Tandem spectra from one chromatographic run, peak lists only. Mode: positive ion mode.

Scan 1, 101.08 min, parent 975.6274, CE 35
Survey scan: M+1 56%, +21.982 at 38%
strong (>30%): 593.304 657.590 658.274 685.385 731.389 894.769 908.690 941.161 943.846
medium (5-30%): 601.559

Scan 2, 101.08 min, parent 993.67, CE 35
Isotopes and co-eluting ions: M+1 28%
strong (>30%): 496.283 497.311
medium (5-30%): 478.420 479.423 480.556 498.352 511.267 679.229 680.429 975.521

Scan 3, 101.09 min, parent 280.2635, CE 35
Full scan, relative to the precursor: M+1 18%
strong (>30%): 245.188 263.142

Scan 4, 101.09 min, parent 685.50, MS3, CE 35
strong (>30%): 502.668 626.497
medium (5-30%): 264.088 377.699 420.315 641.243 645.410

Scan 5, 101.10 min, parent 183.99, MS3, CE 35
strong (>30%): 85.894 124.912
medium (5-30%): 59.943 166.009

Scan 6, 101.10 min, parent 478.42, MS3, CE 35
strong (>30%): 419.306 420.399

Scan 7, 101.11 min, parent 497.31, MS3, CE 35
strong (>30%): 183.944 479.499
medium (5-30%): 185.113

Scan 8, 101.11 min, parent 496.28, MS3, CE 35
strong (>30%): 184.056 478.499

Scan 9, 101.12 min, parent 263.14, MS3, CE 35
strong (>30%): 245.177
medium (5-30%): 175.107
weak (<5%): 135.160 203.250

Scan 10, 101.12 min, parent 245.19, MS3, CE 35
strong (>30%): 133.107 135.119 146.982 149.123 161.031 163.107 175.074 189.128
medium (5-30%): 120.946 203.318

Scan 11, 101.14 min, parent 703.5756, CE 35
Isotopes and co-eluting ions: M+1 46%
strong (>30%): 685.509
medium (5-30%): 351.254 358.688 421.495 464.409 587.867 626.437
weak (<5%): 357.675

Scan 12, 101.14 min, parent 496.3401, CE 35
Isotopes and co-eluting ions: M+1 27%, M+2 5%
strong (>30%): 183.983 478.417 479.394
medium (5-30%): 185.057

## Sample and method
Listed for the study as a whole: food metagenome, blank sample
Acquired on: LTQ-FT (Thermo Fisher Scientific)
Sample: food: Bread; organism: food metagenome
Data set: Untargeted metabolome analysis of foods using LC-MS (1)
